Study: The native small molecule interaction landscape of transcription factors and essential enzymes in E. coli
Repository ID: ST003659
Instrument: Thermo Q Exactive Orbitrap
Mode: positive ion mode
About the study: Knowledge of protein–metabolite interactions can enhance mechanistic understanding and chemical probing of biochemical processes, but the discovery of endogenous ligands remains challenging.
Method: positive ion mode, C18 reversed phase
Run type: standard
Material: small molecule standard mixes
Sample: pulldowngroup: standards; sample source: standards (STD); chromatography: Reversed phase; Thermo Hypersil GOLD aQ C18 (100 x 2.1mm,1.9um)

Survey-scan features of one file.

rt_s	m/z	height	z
233	525.005	1.2e5	-
233	277.917	9.5e4	-
234	701.187	3.7e5	-
234	653.275	3.6e5	-
234	530.049	3.4e5	-
234	441.047	3.2e5	-
234	233.076	3.1e5	-
234	426.100	3.0e5	-
234	323.056	2.9e5	-
234	602.949	2.9e5	-
234	502.076	2.4e5	-
234	340.091	2.3e5	-
234	640.404	2.2e5	-
234	659.235	2.1e5	-
234	459.057	2.1e5	-
234	734.145	2.1e5	-
234	473.034	1.9e5	-
234	544.347	1.9e5	-
234	440.106	1.8e5	-
234	342.072	1.8e5	-
234	592.921	1.8e5	-
234	739.442	1.7e5	-
234	295.095	1.5e5	-
234	151.086	1.4e5	-
234	503.304	1.4e5	-
234	369.723	1.3e5	-
234	750.296	1.0e5	-
234	634.330	9.1e4	-
234	244.206	8.6e4	-
234	526.337	8.1e4	-
234	247.091	7.8e4	-
234	271.262	7.7e4	-
234	237.544	7.5e4	-
234	263.902	6.5e4	-
235	369.195	3.8e5	-
235	729.091	3.5e5	-
235	356.032	3.4e5	-
235	655.200	3.0e5	-
235	698.447	2.8e5	-
235	658.415	2.8e5	-
235	330.146	2.7e5	-
235	210.021	2.7e5	-
235	362.092	2.6e5	-
235	392.112	2.4e5	-
235	226.180	2.4e5	-
235	425.258	2.2e5	-
235	482.310	2.2e5	-
235	699.450	2.1e5	-
235	184.054	2.0e5	-
235	223.555	1.9e5	-
235	756.995	1.9e5	-
235	411.240	1.7e5	-
235	208.562	1.6e5	-
235	455.079	1.4e5	-
235	168.995	1.4e5	-
235	488.037	1.3e5	-
235	412.111	1.3e5	-
235	551.891	1.3e5	-
235	451.086	1.2e5	-
235	248.099	1.0e5	-
235	419.059	8.9e4	-
235	158.114	6.5e4	-
235	165.051	6.1e4	-
236	322.121	3.3e5	-
236	539.253	3.1e5	-
236	294.185	2.8e5	-
236	729.275	2.3e5	-
236	195.101	2.0e5	-
236	397.226	1.6e5	-
236	356.279	1.5e5	-
236	186.091	1.4e5	-
236	238.017	7.4e4	-
236	236.833	7.0e4	-
237	748.281	2.2e5	-
237	255.159	1.9e5	-
237	428.134	1.4e5	-
237	228.195	8.4e4	-
237	287.072	7.7e4	-
238	357.206	1.7e5	-
238	433.093	1.4e5	-
238	556.102	7.4e4	-
238	207.080	7.4e4	-
238	208.883	6.7e4	-
238	309.907	6.6e4	-
238	154.956	6.1e4	-
238	179.085	5.3e4	-
238	153.091	4.8e4	-
238	168.917	4.1e4	-
239	449.089	2.8e5	1
239	417.151	2.4e5	-
239	415.232	2.2e5	1
239	487.162	1.3e5	-
239	395.170	9.4e4	-
239	328.871	7.8e4	-
239	279.093	7.3e4	-
239	351.034	6.0e4	-
239	191.000	5.3e4	-
239	440.058	5.1e4	-
239	296.139	5.1e4	-
239	457.296	5.0e4	-
